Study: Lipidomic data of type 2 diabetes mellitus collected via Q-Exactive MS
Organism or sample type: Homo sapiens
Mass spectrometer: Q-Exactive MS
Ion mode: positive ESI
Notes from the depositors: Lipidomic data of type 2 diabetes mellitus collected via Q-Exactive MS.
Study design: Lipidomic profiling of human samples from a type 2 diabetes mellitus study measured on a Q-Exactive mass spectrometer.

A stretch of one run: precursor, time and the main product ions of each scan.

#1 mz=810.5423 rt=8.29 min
peak_mz	int [%]
60.082	4
86.097	18
92.021	4
104.107	1
125.000	11
184.073	100
185.076	3
616.177	7
617.173	2
810.539	10

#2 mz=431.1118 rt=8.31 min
peak_mz	int [%]
59.061	11
60.082	14
85.065	4
116.968	100
134.096	35
134.979	3
152.989	4
177.102	11
195.036	98
237.083	90
263.082	9
268.300	14
311.306	8
375.208	13

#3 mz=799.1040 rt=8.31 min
peak_mz	int [%]
86.097	6
92.021	1
125.000	5
184.073	31
217.018	100
218.020	1
411.047	27
495.654	1
780.545	1

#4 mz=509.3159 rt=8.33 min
peak_mz	int [%]
57.071	3
59.061	4
60.082	20
71.086	4
73.029	3
89.060	4
92.018	3
92.023	7
95.086	4
121.101	3
195.036	3
469.329	100
484.331	3
509.310	100

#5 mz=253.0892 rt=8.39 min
peak_mz	int [%]
59.061	100
95.086	1
98.985	4
108.927	31
116.968	51
126.937	5
132.963	9
134.979	1
150.956	3
168.984	18
193.003	4
195.036	41
196.039	1

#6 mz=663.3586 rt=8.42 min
peak_mz	int [%]
59.061	3
195.036	2
217.018	100
391.067	2
469.327	57
470.330	4
642.403	2

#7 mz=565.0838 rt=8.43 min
peak_mz	int [%]
89.060	7
116.968	61
118.984	3
133.086	2
134.978	3
159.015	3
195.036	100
196.039	3
268.949	5
310.996	6
329.007	11
353.043	2
371.054	61
372.057	4

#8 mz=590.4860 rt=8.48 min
peak_mz	int [%]
81.071	1
116.968	93
134.979	10
152.989	4
195.036	96
196.040	3
237.083	100
238.086	3
354.409	34
355.411	4

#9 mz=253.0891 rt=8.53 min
peak_mz	int [%]
59.061	100
71.086	1
81.071	1
98.985	2
108.927	31
116.968	47
126.937	4
132.963	9
150.956	5
168.984	24
193.003	4
195.036	45
196.040	1
211.032	3

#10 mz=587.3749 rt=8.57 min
peak_mz	int [%]
92.022	7
116.968	10
191.853	1
195.037	13
196.041	2
217.018	100
218.021	2
298.994	2
345.209	2
354.412	3
389.155	2
393.037	24
393.346	22
402.432	2

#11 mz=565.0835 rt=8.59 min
peak_mz	int [%]
89.060	8
116.968	62
118.984	2
133.086	4
159.015	2
184.856	3
195.036	100
268.950	5
310.997	5
329.007	10
354.410	7
371.054	60
372.056	2
547.331	3

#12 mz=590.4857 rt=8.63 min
peak_mz	int [%]
67.055	2
81.071	4
92.023	5
95.086	6
116.968	95
134.979	10
152.989	4
195.036	100
237.058	2
237.083	100
237.107	2
238.086	2
354.409	37
355.414	2

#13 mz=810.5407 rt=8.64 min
peak_mz	int [%]
60.081	2
86.097	16
125.000	9
184.073	100
616.179	1
810.541	11

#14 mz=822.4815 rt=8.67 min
peak_mz	int [%]
86.097	1
92.022	6
139.992	1
184.074	13
209.057	1
290.313	1
422.363	1
671.938	1
822.481	100

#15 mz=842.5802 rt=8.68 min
peak_mz	int [%]
59.061	100
60.056	1
60.082	22
86.097	1
184.073	10
354.848	1
610.135	1

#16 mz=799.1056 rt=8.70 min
peak_mz	int [%]
86.097	2
92.023	6
104.107	1
125.000	2
184.073	17
217.018	100
218.021	2
411.047	25
412.047	1

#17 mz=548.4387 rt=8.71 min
peak_mz	int [%]
71.086	2
100.113	4
101.116	1
116.968	8
195.036	10
354.409	100
355.412	11

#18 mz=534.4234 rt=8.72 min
peak_mz	int [%]
57.071	2
60.082	2
81.071	4
88.076	6
93.071	2
95.086	5
109.102	3
116.968	58
121.102	2
152.989	2
195.036	100
256.264	4
340.393	17
341.398	2

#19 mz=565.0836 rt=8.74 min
peak_mz	int [%]
89.060	7
116.968	57
118.984	5
133.086	4
134.978	2
159.015	3
184.856	3
195.036	100
268.949	7
310.996	6
329.006	8
353.044	3
371.054	67
372.059	3

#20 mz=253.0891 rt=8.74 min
peak_mz	int [%]
59.061	100
92.021	1
95.086	1
98.985	3
108.927	29
116.968	52
126.937	5
132.963	8
134.979	2
150.956	3
168.984	21
193.003	2
195.036	46
211.031	1

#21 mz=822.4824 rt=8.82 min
peak_mz	int [%]
60.081	1
86.097	8
89.996	1
104.107	1
125.000	2
127.961	1
146.982	3
184.073	31
639.497	4
822.479	100

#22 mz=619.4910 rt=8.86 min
peak_mz	int [%]
59.061	2
103.985	1
116.992	1
173.055	1
188.078	1
195.036	1
283.128	1
337.235	6
338.239	4
339.250	52
340.253	4
601.412	1
619.498	100

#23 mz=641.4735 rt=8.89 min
peak_mz	int [%]
59.061	5
92.023	4
116.968	63
134.978	2
152.990	2
195.009	1
195.036	100
196.041	2
325.212	2
359.219	4
360.221	1
361.232	73
362.235	5
641.474	44

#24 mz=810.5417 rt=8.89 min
peak_mz	int [%]
60.081	3
86.097	17
92.019	1
125.000	7
184.073	100
185.077	2
250.103	2
292.149	1
557.163	2
616.179	4
692.465	2
810.539	10

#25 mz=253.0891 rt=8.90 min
peak_mz	int [%]
57.071	2
59.061	100
67.055	2
81.071	2
95.086	2
108.927	9
116.968	37
126.937	2
132.963	4
168.984	7
195.036	45

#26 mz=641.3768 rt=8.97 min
peak_mz	int [%]
92.021	2
116.968	67
134.978	2
152.989	2
195.036	100
196.040	3
359.215	1
361.232	23
362.235	1

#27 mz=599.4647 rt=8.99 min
peak_mz	int [%]
59.061	3
60.082	2
69.071	2
71.086	2
73.029	3
92.023	6
95.086	2
200.936	2
340.721	2
421.002	2
513.351	2
599.465	100

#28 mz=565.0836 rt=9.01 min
peak_mz	int [%]
59.061	6
89.060	11
116.968	56
118.984	3
133.086	5
184.856	4
195.036	100
196.040	3
268.950	6
310.996	5
329.007	8
353.044	3
371.054	68
547.333	4

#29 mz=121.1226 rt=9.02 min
peak_mz	int [%]
53.003	100
59.050	55
60.045	43
60.053	98
65.039	38
92.021	43
93.045	53
104.071	26

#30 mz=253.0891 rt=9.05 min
peak_mz	int [%]
59.061	100
92.020	2
98.985	4
108.927	33
116.968	41
126.937	6
132.963	11
134.978	3
150.956	4
150.973	1
168.984	29
193.003	3
195.036	51
211.031	3

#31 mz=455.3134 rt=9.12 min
peak_mz	int [%]
57.071	5
60.081	3
71.086	6
85.102	5
111.044	4
129.054	3
168.858	3
301.141	12
413.266	100
414.269	58
455.312	82

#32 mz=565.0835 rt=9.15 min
peak_mz	int [%]
89.060	5
116.968	58
118.984	4
133.086	3
134.978	3
159.015	3
184.856	3
195.036	100
268.950	8
310.997	6
329.008	9
353.044	2
371.054	62
372.058	4

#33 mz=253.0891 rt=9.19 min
peak_mz	int [%]
59.061	100
92.020	1
98.984	1
108.927	31
116.968	48
126.937	7
132.963	10
150.957	2
168.984	24
193.003	3
195.036	47
196.040	1
211.031	4

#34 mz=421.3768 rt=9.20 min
peak_mz	int [%]
57.071	7
71.086	10
80.948	3
81.070	3
85.102	6
89.060	12
92.019	8
149.023	7
151.096	4
171.138	4
202.142	3
248.805	3
404.384	4
421.377	100

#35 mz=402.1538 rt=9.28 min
peak_mz	int [%]
70.053	15
83.061	11
105.070	5
108.081	4
173.021	10
198.053	5
216.064	4
241.094	18
257.091	8
267.074	4
359.134	4
374.148	100
375.150	12
402.153	18

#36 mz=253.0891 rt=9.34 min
peak_mz	int [%]
59.061	100
92.021	2
98.985	1
108.927	33
116.968	47
126.937	6
132.963	10
150.956	3
150.973	2
168.984	20
193.003	3
195.036	43
211.031	3

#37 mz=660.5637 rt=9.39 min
peak_mz	int [%]
66.933	1
116.968	10
184.073	9
195.036	10
237.083	12
366.793	1
424.429	3
424.487	100
425.490	13

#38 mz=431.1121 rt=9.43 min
peak_mz	int [%]
60.081	3
71.086	4
81.070	2
85.065	3
90.977	2
92.023	10
116.968	100
134.978	4
152.989	3
167.070	5
195.036	93
237.083	85
384.157	2
413.335	3

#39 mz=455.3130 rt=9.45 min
peak_mz	int [%]
57.071	5
71.086	5
92.019	6
92.024	10
130.065	20
189.079	3
295.046	3
301.142	16
392.155	3
395.342	11
413.266	100
414.270	55
415.273	4
455.310	83

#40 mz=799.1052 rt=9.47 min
peak_mz	int [%]
86.097	4
92.021	2
98.039	1
125.000	1
130.909	1
184.073	26
217.018	100
218.021	2
406.252	1
411.047	33
474.997	1
576.878	1

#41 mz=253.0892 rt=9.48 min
peak_mz	int [%]
59.061	100
92.022	3
98.984	2
108.927	35
116.968	44
126.937	6
132.963	11
134.979	1
150.956	3
150.974	1
168.984	24
193.004	2
195.036	54
211.031	4

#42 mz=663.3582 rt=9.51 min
peak_mz	int [%]
60.082	3
86.097	17
87.101	3
92.021	12
108.041	2
125.000	7
184.073	100
185.077	21
217.018	93
348.165	2
358.031	2
469.328	57
470.331	10

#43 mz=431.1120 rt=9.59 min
peak_mz	int [%]
60.082	2
69.071	2
85.066	4
92.020	10
95.086	3
116.968	100
134.979	9
152.990	2
165.092	2
167.070	8
191.218	2
195.036	78
237.083	80
333.392	2

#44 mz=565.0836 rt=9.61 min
peak_mz	int [%]
89.060	8
92.023	2
116.968	56
118.984	4
133.086	3
134.979	3
159.015	3
195.036	100
268.949	7
310.997	6
329.007	10
371.054	64
372.059	3
547.332	3

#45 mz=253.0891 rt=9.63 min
peak_mz	int [%]
59.061	100
92.019	1
92.024	1
98.985	1
108.927	38
116.968	46
126.937	6
132.963	9
150.956	3
150.974	1
168.984	24
193.003	4
195.036	49
211.031	3

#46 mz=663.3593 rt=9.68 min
peak_mz	int [%]
60.082	4
86.097	10
92.022	8
125.000	3
184.073	56
185.077	11
217.018	100
300.180	3
344.046	2
467.925	2
469.329	62
470.332	5
490.077	3
544.690	3

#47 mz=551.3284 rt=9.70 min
peak_mz	int [%]
57.071	26
92.021	10
109.101	4
327.078	100
328.082	5
383.140	62
384.144	5
439.202	84
440.206	6
495.265	55
496.269	5
515.441	3
533.452	11
551.328	36

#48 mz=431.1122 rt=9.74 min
peak_mz	int [%]
60.082	4
85.065	4
92.021	13
116.968	99
134.979	11
152.990	4
167.071	2
195.036	100
237.083	73
291.292	2
338.176	2

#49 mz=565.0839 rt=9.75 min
peak_mz	int [%]
89.060	7
116.968	58
118.984	3
133.086	4
184.856	5
195.036	100
268.949	7
310.997	8
329.007	10
370.405	7
371.054	83
371.406	3
372.058	5
547.333	3

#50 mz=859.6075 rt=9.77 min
peak_mz	int [%]
86.097	6
125.001	7
148.188	5
184.073	39
413.267	99
414.270	12
469.328	100
510.900	6
564.971	6

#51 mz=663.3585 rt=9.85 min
peak_mz	int [%]
64.957	2
73.088	2
81.013	2
92.020	10
147.818	2
184.073	4
196.205	2
217.018	100
300.718	3
396.211	2
461.267	3
469.328	67
470.332	9
649.584	3

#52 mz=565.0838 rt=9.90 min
peak_mz	int [%]
58.066	3
89.060	7
116.968	59
118.984	4
159.015	4
184.856	5
195.036	100
196.039	3
268.949	8
310.997	7
329.008	10
370.404	8
371.054	79
372.057	4

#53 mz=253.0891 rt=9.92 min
peak_mz	int [%]
59.061	100
81.071	1
92.023	2
98.985	3
108.927	33
116.968	51
126.937	5
132.963	10
150.956	4
150.974	3
168.984	24
193.003	3
195.036	47
211.031	2

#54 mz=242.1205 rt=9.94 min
peak_mz	int [%]
98.976	13
104.992	2
106.065	28
116.986	6
182.064	2
201.045	2
214.090	2
242.120	100

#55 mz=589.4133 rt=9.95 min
peak_mz	int [%]
59.061	100
60.082	14
81.070	1
201.044	1
209.128	1
251.047	4
292.201	4
307.109	4
363.170	6
419.235	2
475.296	4
534.372	6
571.469	1
572.480	13

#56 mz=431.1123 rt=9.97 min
peak_mz	int [%]
53.932	1
60.082	3
85.065	2
90.977	2
92.024	10
116.968	97
134.979	7
145.822	2
152.989	4
167.113	2
195.036	100
237.083	91
237.107	2
388.204	2

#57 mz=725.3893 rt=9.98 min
peak_mz	int [%]
86.097	6
92.021	3
116.968	59
125.000	2
134.979	3
152.990	2
184.073	40
195.036	100
196.039	3

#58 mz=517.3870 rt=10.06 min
peak_mz	int [%]
57.071	3
59.061	14
81.070	3
93.070	3
104.108	6
245.151	100
246.156	3
251.047	19
295.224	22
307.109	15
363.171	13
364.174	8
419.235	7
476.299	5

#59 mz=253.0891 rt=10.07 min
peak_mz	int [%]
59.061	100
60.065	1
81.071	1
108.927	4
116.968	34
126.938	1
132.963	2
134.979	1
150.956	1
152.990	1
168.984	4
193.004	1
195.036	47
196.041	1

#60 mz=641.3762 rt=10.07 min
peak_mz	int [%]
59.061	4
92.022	4
104.107	2
111.092	11
116.968	63
134.978	2
152.989	1
195.036	100
196.039	2
361.232	17
599.429	10
600.433	9

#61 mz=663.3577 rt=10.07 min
peak_mz	int [%]
59.061	10
92.021	2
116.982	1
156.880	1
176.001	1
184.073	4
195.036	2
217.018	100
218.022	1
223.916	1
365.887	1
469.329	62
470.333	9
621.442	1

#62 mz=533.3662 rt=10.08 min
peak_mz	int [%]
59.061	12
81.070	2
95.086	2
116.968	49
134.979	4
194.052	2
195.036	100
196.039	1
218.053	1
235.078	40
457.364	2
475.313	10
497.434	3
515.441	2

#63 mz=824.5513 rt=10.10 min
peak_mz	int [%]
60.082	3
71.074	2
81.070	2
86.097	23
104.107	3
125.000	8
146.982	11
184.073	100
185.077	3
641.512	10
756.551	8
757.556	2
765.509	3
788.581	4

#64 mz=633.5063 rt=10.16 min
peak_mz	int [%]
59.061	32
60.081	1
62.898	1
121.874	1
235.268	1
251.122	1
279.843	1
337.236	2
339.250	10
351.249	1
352.258	1
353.266	25
438.506	2
633.509	100

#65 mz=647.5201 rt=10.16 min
peak_mz	int [%]
59.061	91
71.884	2
71.948	2
118.882	2
139.888	2
339.249	21
367.281	30
367.318	2
501.874	3
552.609	4
553.611	3
580.465	2
599.959	2
647.525	100

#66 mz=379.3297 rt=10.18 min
peak_mz	int [%]
57.071	2
73.029	2
83.022	100
89.060	4
92.019	4
92.024	8
186.058	2
247.209	2
264.267	2
269.003	3
296.332	8
319.297	20
338.342	2
379.329	67

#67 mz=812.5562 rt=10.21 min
peak_mz	int [%]
60.082	4
86.097	19
104.107	1
125.000	7
184.073	100
754.532	2
812.553	10

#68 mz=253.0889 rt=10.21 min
peak_mz	int [%]
59.061	100
108.927	15
116.968	37
126.938	2
132.963	4
134.979	2
150.956	2
168.984	9
193.003	2
195.036	50

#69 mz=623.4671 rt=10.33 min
peak_mz	int [%]
57.071	10
59.061	2
67.055	2
71.086	2
92.018	5
92.024	9
121.101	2
159.032	3
242.105	14
243.090	14
252.091	3
326.163	35
606.439	100
607.444	16

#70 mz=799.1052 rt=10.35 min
peak_mz	int [%]
86.097	5
92.020	7
103.907	1
125.000	2
137.041	1
184.073	18
217.018	100
218.021	1
400.762	1
411.047	28
417.779	1
433.456	1

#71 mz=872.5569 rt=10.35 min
peak_mz	int [%]
71.074	1
86.097	20
92.021	4
104.107	1
125.000	9
184.073	100
185.076	4
872.556	12

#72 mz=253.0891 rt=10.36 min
peak_mz	int [%]
59.061	100
92.021	3
98.985	2
108.927	26
116.968	41
126.937	4
132.963	10
150.956	3
150.973	1
168.984	20
193.003	3
195.036	51
211.031	3

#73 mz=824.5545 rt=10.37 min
peak_mz	int [%]
60.082	3
71.074	1
86.097	17
92.019	1
92.025	2
104.107	2
125.000	10
184.073	100
185.077	6
756.552	5
788.583	3

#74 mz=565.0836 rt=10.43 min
peak_mz	int [%]
85.029	3
89.060	5
116.968	61
118.984	4
159.015	3
184.856	4
192.897	3
195.036	100
196.040	3
268.949	6
310.997	5
329.007	10
371.054	71
372.057	4

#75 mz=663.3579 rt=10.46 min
peak_mz	int [%]
77.077	2
116.968	2
162.960	2
184.074	11
217.018	100
336.206	2
396.904	2
469.329	58
470.329	7
480.693	2

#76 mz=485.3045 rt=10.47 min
peak_mz	int [%]
57.071	12
59.061	17
71.086	10
92.021	17
100.113	13
101.060	10
177.085	8
392.934	8
485.298	100

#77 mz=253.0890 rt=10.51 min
peak_mz	int [%]
59.061	100
92.020	4
98.985	1
108.927	32
116.968	38
126.937	6
132.963	8
150.956	1
150.973	1
168.984	21
193.003	4
195.036	49
196.039	1
211.031	3

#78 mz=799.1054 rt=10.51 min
peak_mz	int [%]
86.097	2
92.019	1
184.073	12
217.018	100
218.021	2
411.047	26
412.050	2

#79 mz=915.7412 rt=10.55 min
peak_mz	int [%]
92.023	6
184.073	4
379.261	1
416.914	1
436.289	1
469.325	20
469.364	100
470.323	5
470.369	12

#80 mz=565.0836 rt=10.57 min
peak_mz	int [%]
89.060	5
116.968	61
118.984	4
133.086	2
134.979	3
159.014	3
184.856	3
192.898	3
195.036	100
268.950	7
310.996	6
329.007	8
353.044	3
371.054	60

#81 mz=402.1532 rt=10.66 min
peak_mz	int [%]
70.053	13
83.061	12
105.070	4
173.021	9
200.068	4
216.063	10
229.094	8
241.094	14
257.089	9
267.074	4
374.103	4
374.148	100
375.152	9
402.151	18

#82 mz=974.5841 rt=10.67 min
peak_mz	int [%]
71.074	1
86.097	16
125.000	10
184.073	100
780.552	30
781.553	4

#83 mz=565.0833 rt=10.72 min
peak_mz	int [%]
89.060	5
116.968	58
118.984	4
133.086	3
134.978	3
159.015	3
184.856	3
195.036	100
268.949	6
310.996	6
329.007	9
353.043	3
371.054	77
372.057	4

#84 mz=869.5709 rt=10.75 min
peak_mz	int [%]
86.097	14
92.022	2
125.000	7
184.073	100
185.077	2
438.502	6
439.507	1
675.543	13
676.544	3

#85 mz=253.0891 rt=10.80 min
peak_mz	int [%]
59.061	100
92.024	3
98.984	1
108.927	30
116.968	45
126.937	5
132.963	9
150.955	3
150.973	1
168.984	22
193.003	1
195.036	45
211.031	4

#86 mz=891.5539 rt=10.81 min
peak_mz	int [%]
86.097	32
146.982	31
184.073	10
255.779	2
346.838	2
360.771	2
514.459	65
515.461	9
638.452	31
697.526	100
698.532	16
755.753	3
867.888	3
874.437	3

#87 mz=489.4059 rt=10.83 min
peak_mz	int [%]
55.055	2
59.061	100
83.086	4
89.061	2
92.019	3
92.024	3
100.112	32
157.118	2
167.070	3
345.368	2
431.353	12

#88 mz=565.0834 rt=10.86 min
peak_mz	int [%]
89.060	4
116.968	59
118.984	5
133.086	2
134.979	3
159.015	4
184.856	3
195.036	100
268.949	7
310.997	6
329.007	9
353.042	3
371.054	72
372.058	3

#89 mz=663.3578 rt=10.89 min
peak_mz	int [%]
57.067	2
60.081	2
77.038	2
86.024	2
92.019	10
132.941	2
140.002	2
184.073	3
217.018	100
469.329	52
470.328	3

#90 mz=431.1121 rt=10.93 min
peak_mz	int [%]
57.071	3
60.082	5
69.071	2
85.066	2
92.019	3
92.024	3
116.968	100
134.978	9
151.075	7
152.990	4
165.091	3
167.070	21
195.036	98
237.083	75

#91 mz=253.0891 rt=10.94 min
peak_mz	int [%]
59.061	100
81.070	1
98.984	2
108.927	30
116.968	40
126.937	5
132.963	9
134.978	2
150.956	3
150.974	1
168.984	22
193.004	2
195.036	45
211.031	3
